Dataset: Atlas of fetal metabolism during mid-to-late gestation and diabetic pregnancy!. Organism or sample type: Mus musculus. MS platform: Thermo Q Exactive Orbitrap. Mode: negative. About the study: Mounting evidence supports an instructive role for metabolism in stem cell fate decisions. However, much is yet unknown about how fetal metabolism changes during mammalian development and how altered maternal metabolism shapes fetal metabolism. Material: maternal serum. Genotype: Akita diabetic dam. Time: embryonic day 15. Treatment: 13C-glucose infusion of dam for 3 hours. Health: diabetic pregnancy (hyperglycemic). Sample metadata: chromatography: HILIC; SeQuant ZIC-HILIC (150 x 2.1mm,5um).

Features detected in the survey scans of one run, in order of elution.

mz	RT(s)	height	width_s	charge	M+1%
184.9942	686	1.1e4	76	-	-
408.0137	686	1.0e4	18	-	-
182.9458	689	3.8e4	32	-	-
248.0223	689	3.4e4	29	-	-
134.9714	689	3.2e4	50	-	-
180.9507	689	2.9e4	60	-	-
238.8688	689	2.9e4	36	-	-
237.8699	689	2.7e4	32	-	-
214.9383	689	1.9e4	46	-	-
351.0106	689	1.4e4	60	-	-
254.9119	689	1.4e4	77	-	-
301.0534	689	1.4e4	29	-	-
134.9238	689	1.3e4	56	-	-
167.9426	689	1.3e4	39	-	-
215.0460	689	1.2e4	70	-	-
237.0904	689	1.2e4	313	-	-
221.1811	689	1.1e4	60	-	-
308.0562	693	6.4e4	97	-	-
196.9274	693	4.2e4	53	-	-
240.8886	693	2.1e4	36	-	-
260.8912	693	1.9e4	32	-	-
258.9024	693	1.3e4	29	-	-
316.0434	693	1.3e4	97	-	-
171.9586	693	1.3e4	39	-	-
328.0570	693	1.2e4	56	-	-
136.9605	697	5.8e4	53	-	-
394.0762	697	3.5e4	35	-	-
236.9202	697	2.0e4	43	-	-
95.0035	697	2.0e4	156	-	-
307.9939	697	1.5e4	36	-	-
202.0497	697	1.4e4	35	-	-
107.0486	697	1.3e4	323	-	-
234.9311	697	1.2e4	32	-	-
310.8765	697	1.2e4	25	-	-
158.9424	700	1.1e5	50	-	-
182.9376	700	1.1e5	43	-	-
182.9916	700	8.6e4	29	-	-
224.9144	700	7.4e4	39	-	-
228.9306	700	7.2e4	39	-	-
204.9118	700	6.8e4	43	-	-
320.8941	700	4.6e4	32	-	-
184.9343	700	3.4e4	53	-	-
286.0119	700	3.3e4	50	-	-
290.0281	700	3.2e4	39	-	-
191.0483	700	3.0e4	32	-	-
244.9046	700	3.0e4	39	-	-
264.9072	700	2.6e4	32	-	-
174.9163	700	2.4e4	46	-	-
294.9028	700	2.2e4	36	-	-
162.9589	700	2.1e4	21	-	-
238.9092	700	1.9e4	39	-	-
336.8679	700	1.5e4	29	-	-
360.8676	700	1.5e4	32	-	-
354.8769	700	1.2e4	25	-	-
332.8948	700	1.1e4	25	-	-
378.8781	700	1.1e4	36	-	-
194.9508	700	1.1e4	36	-	-
220.8983	700	1.1e4	43	-	-
156.9534	700	1.0e4	32	-	-
182.8975	704	9.8e4	53	-	-
118.9499	704	9.3e4	57	-	-
206.9485	704	6.4e4	43	-	-
194.9388	704	3.0e4	73	-	-
185.0283	704	2.7e4	36	-	-
312.0098	704	2.6e4	39	-	-
184.9528	704	2.6e4	99	-	-
360.8865	704	1.6e4	29	-	-
398.8710	704	1.5e4	25	-	-
392.8616	704	1.3e4	29	-	-
400.8592	704	1.2e4	22	-	-
274.9053	704	1.1e4	39	-	-
266.0095	704	1.0e4	46	-	-
182.9303	707	4.9e4	50	-	-
358.8775	707	2.1e4	25	-	-
153.0653	707	1.8e4	45	-	-
178.9018	707	1.7e4	59	-	-
198.9161	707	1.3e4	70	-	-
156.9504	707	1.1e4	43	-	-
156.9196	707	1.1e4	28	-	-
246.9906	711	4.3e4	35	-	-
327.0302	711	3.0e4	38	-	-
372.9991	711	1.5e4	34	-	-
138.9089	711	1.4e4	45	-	-
287.0379	714	7.9e4	41	-	-
357.0257	714	3.4e4	44	-	-
307.0278	714	2.7e4	37	-	-
303.0116	714	1.7e4	37	-	-
184.0597	714	1.6e4	342	-	-
235.9523	714	1.1e4	35	-	-
365.0146	714	1.1e4	34	-	-
195.0497	714	1.1e4	100	-	-
433.1428	718	9.0e4	27	-	-
269.0721	718	9.0e4	34	-	-
145.1425	718	4.2e4	24	-	-
272.8821	718	4.1e4	58	-	-
251.9617	718	4.1e4	39	-	-
385.0146	718	3.7e4	31	-	-
343.0329	718	3.2e4	34	-	-
349.0297	718	2.3e4	40	-	-
301.0641	718	1.9e4	40	-	-
